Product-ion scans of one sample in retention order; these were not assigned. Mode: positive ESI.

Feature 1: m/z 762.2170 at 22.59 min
data <- data.frame(mz = c(147.0656, 149.0448, 221.0844, 281.0511, 282.0515, 283.0483, 341.0175, 342.0181, 343.0154, 417.0349),
  intensity = c(469, 753, 627, 999, 766, 779, 488, 567, 661, 491))

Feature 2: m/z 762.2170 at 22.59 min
data <- data.frame(mz = c(281.1322, 282.1166, 283.0553, 430.1459, 431.1437, 432.1119, 504.1994, 505.1544, 506.1099, 507.0877),
  intensity = c(759, 604, 740, 336, 516, 395, 506, 854, 999, 363))

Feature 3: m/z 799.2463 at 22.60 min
data <- data.frame(mz = c(184.0587, 738.6517, 739.5542, 740.5208, 781.6641),
  intensity = c(999, 65, 258, 26, 251))

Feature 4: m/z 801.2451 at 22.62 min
data <- data.frame(mz = c(184.0446, 185.0386, 782.6568, 783.7793),
  intensity = c(999, 174, 204, 30))

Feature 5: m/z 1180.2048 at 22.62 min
data <- data.frame(mz = c(969.1288, 1042.3408, 1043.1134, 1057.1008, 1073.1790, 1131.1962, 1144.1003, 1145.1631, 1147.2618, 1163.2104),
  intensity = c(104, 100, 407, 133, 73, 460, 119, 999, 94, 123))

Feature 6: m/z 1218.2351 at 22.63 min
data <- data.frame(mz = c(806.5547, 819.1701, 822.8715, 832.3612, 910.3876, 911.2647, 1043.0209, 1098.4515, 1189.1167, 1191.1096),
  intensity = c(672, 999, 311, 775, 466, 334, 399, 320, 406, 395))

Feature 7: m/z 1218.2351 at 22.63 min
data <- data.frame(mz = c(745.1684, 789.2358, 818.7337, 961.8135, 1042.2122, 1055.6342, 1100.5590, 1130.0758, 1157.9741, 1165.8535),
  intensity = c(259, 244, 999, 259, 174, 154, 170, 250, 217, 230))

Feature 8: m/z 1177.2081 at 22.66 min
data <- data.frame(mz = c(954.1752, 968.1642, 1041.0721, 1042.1213, 1056.2493, 1072.2924, 1130.2520, 1143.5758, 1144.2650, 1146.0492),
  intensity = c(108, 117, 139, 449, 114, 116, 525, 246, 999, 101))

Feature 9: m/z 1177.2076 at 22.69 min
data <- data.frame(mz = c(952.9384, 967.1194, 1040.8428, 1055.2240, 1071.2124, 1129.0266, 1143.0282, 1143.7291, 1145.1052, 1161.2345),
  intensity = c(77, 153, 580, 209, 108, 627, 999, 64, 165, 121))

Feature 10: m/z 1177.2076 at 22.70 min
data <- data.frame(mz = c(952.0975, 966.1058, 1040.1433, 1054.1415, 1070.2310, 1128.1765, 1141.6334, 1142.2550, 1144.0267, 1160.1538),
  intensity = c(128, 98, 430, 203, 113, 383, 206, 999, 131, 104))

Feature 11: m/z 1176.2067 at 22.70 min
data <- data.frame(mz = c(965.1058, 1039.0808, 1053.1696, 1069.1161, 1126.5063, 1127.1998, 1140.6477, 1141.2638, 1143.0721, 1159.0493),
  intensity = c(217, 554, 233, 143, 102, 403, 234, 999, 174, 126))

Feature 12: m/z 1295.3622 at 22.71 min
data <- data.frame(mz = c(355.1420, 356.0679, 429.0531, 430.0053, 431.1435, 503.0832, 504.1058, 505.1769, 1259.8267, 1261.1135),
  intensity = c(319, 125, 181, 134, 94, 176, 83, 90, 154, 999))

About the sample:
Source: Homo sapiens
Preparation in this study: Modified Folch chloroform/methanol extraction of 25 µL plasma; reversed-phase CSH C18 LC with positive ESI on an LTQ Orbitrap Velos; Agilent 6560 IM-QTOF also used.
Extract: modified Folch chloroform/methanol
Method: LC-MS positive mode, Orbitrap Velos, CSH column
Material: plasma
Dataset: From prevention to disease perturbations: A multi-omic assessment of exercise and myocardial infarctions
